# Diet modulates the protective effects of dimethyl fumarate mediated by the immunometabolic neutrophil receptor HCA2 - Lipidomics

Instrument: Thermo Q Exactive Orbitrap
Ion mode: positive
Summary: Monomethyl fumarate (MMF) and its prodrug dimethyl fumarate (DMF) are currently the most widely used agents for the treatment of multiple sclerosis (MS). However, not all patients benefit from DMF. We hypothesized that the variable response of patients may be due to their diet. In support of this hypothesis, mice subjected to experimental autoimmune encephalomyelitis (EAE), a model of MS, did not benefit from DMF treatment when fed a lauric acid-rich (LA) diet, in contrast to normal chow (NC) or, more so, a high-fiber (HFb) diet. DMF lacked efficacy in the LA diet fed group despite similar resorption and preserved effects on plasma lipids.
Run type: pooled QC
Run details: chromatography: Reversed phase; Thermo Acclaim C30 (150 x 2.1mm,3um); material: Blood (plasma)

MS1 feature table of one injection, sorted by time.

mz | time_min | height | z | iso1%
1927.4755 | 19.42 | 1.2e6 | 1 | 83
957.7719 | 19.42 | 1.1e6 | - | -
1008.6876 | 19.42 | 7.0e5 | - | -
982.7829 | 19.42 | 5.4e5 | 1 | 79
1698.3788 | 19.46 | 1.2e7 | 1 | 128
999.7388 | 19.46 | 9.1e6 | 1 | 78
1015.7138 | 19.46 | 9.0e5 | 1 | 69
595.4713 | 19.46 | 7.7e5 | - | -
256.2991 | 19.46 | 4.6e5 | - | -
1672.3639 | 19.50 | 7.7e6 | 1 | 107
787.6198 | 19.50 | 6.1e6 | 1 | 48
749.6655 | 19.50 | 2.7e6 | - | -
1693.4256 | 19.50 | 2.6e6 | - | -
1723.3832 | 19.50 | 1.2e6 | 1 | 142
938.7779 | 19.50 | 1.1e6 | - | -
1592.3825 | 19.50 | 9.9e5 | - | -
1512.2633 | 19.50 | 9.2e5 | - | -
852.7146 | 19.50 | 8.8e5 | - | -
996.8489 | 19.50 | 5.6e5 | - | -
835.6769 | 19.50 | 4.4e5 | - | -
1622.3484 | 19.55 | 7.9e6 | 1 | 110
761.6047 | 19.55 | 5.3e6 | 1 | 47
1596.3317 | 19.55 | 3.4e6 | 1 | 84
1617.3932 | 19.55 | 3.0e6 | 1 | 100
781.7017 | 19.55 | 2.6e6 | 1 | 50
369.3505 | 19.55 | 2.3e6 | 1 | 24
807.7170 | 19.55 | 2.0e6 | 1 | 80
603.5341 | 19.55 | 2.0e6 | 1 | 47
1536.2730 | 19.55 | 1.0e6 | 1 | 106
975.6082 | 19.55 | 9.4e5 | - | -
830.6073 | 19.55 | 7.1e5 | - | -
836.7327 | 19.55 | 3.6e5 | - | -
439.3770 | 19.59 | 7.8e6 | 1 | 27
1541.3639 | 19.59 | 5.6e6 | 1 | 126
577.5181 | 19.59 | 5.0e6 | 1 | 49
1643.4114 | 19.59 | 3.0e6 | 1 | 120
1669.4217 | 19.59 | 2.2e6 | 1 | 97
706.6122 | 19.59 | 9.9e5 | 1 | 69
888.7118 | 19.59 | 9.0e5 | - | -
1720.4427 | 19.59 | 7.2e5 | - | -
1572.3333 | 19.63 | 9.2e6 | 1 | 114
1648.3641 | 19.63 | 9.1e6 | 1 | 126
932.7676 | 19.63 | 7.4e6 | 1 | 81
1674.3769 | 19.63 | 6.9e6 | 1 | 104
906.7528 | 19.63 | 6.7e6 | 1 | 54
856.7370 | 19.63 | 6.2e6 | 1 | 58
801.6959 | 19.63 | 4.1e6 | 1 | 55
1567.3761 | 19.63 | 3.4e6 | 1 | 140
920.6934 | 19.63 | 3.3e6 | - | -
1750.4042 | 19.63 | 2.3e6 | 1 | 117
775.6793 | 19.63 | 1.5e6 | 1 | 60
711.5685 | 19.63 | 1.1e6 | - | -
861.6935 | 19.63 | 9.8e5 | 1 | 62
1700.3929 | 19.68 | 9.3e6 | 1 | 104
903.7427 | 19.68 | 9.0e6 | - | -
1726.4088 | 19.68 | 8.3e6 | 1 | 116
1598.3482 | 19.68 | 8.2e6 | 1 | 103
602.5212 | 19.68 | 7.1e6 | - | -
941.6974 | 19.68 | 6.3e6 | 1 | 66
924.7806 | 19.68 | 6.2e6 | - | -
1721.4550 | 19.68 | 3.3e6 | - | -
962.7898 | 19.68 | 3.3e6 | 1 | 59
1593.3919 | 19.68 | 3.1e6 | 1 | 114
958.7844 | 19.68 | 2.9e6 | 1 | 53
1878.4720 | 19.68 | 2.9e6 | - | -
1776.4262 | 19.68 | 2.8e6 | 1 | 132
1695.4407 | 19.68 | 2.6e6 | 1 | 125
1498.4075 | 19.68 | 2.6e6 | 1 | 120
1619.4060 | 19.68 | 2.5e6 | 1 | 85
1366.4228 | 19.68 | 2.4e6 | - | -
840.6534 | 19.68 | 2.0e6 | 1 | 38
1874.5232 | 19.68 | 1.5e6 | - | -
937.7237 | 19.68 | 1.4e6 | 1 | 57
1771.4713 | 19.68 | 1.2e6 | 1 | 132
1129.6846 | 19.68 | 1.2e6 | - | -
1745.4577 | 19.68 | 1.0e6 | - | -
1043.7256 | 19.68 | 1.0e6 | - | -
1011.8112 | 19.68 | 8.9e5 | - | -
911.7095 | 19.68 | 8.0e5 | - | -
1752.4219 | 19.72 | 7.5e6 | 1 | 108
1828.4560 | 19.72 | 5.6e6 | 1 | 115
1001.7519 | 19.72 | 4.6e6 | 1 | 78
1802.4410 | 19.72 | 3.8e6 | 1 | 144
991.7131 | 19.72 | 3.4e6 | 1 | 86
863.6897 | 19.72 | 2.8e6 | - | -
1824.5071 | 19.72 | 2.8e6 | - | -
1012.8068 | 19.72 | 1.9e6 | 1 | 59
1797.4883 | 19.72 | 1.5e6 | 1 | 124
1778.4365 | 19.77 | 8.0e6 | 1 | 101
1676.3924 | 19.77 | 6.1e6 | 1 | 101
827.7120 | 19.77 | 5.1e6 | 1 | 59
891.6823 | 19.77 | 3.6e6 | 1 | 60
1747.4701 | 19.77 | 2.7e6 | 1 | 107
865.6656 | 19.77 | 2.5e6 | - | -
1671.4368 | 19.77 | 2.2e6 | - | -
1853.4599 | 19.77 | 1.4e6 | - | -
545.4552 | 19.77 | 1.3e6 | - | -
1728.4240 | 19.82 | 9.8e6 | 1 | 118
912.7752 | 19.82 | 1.6e6 | - | -
918.8064 | 19.82 | 7.4e5 | - | -
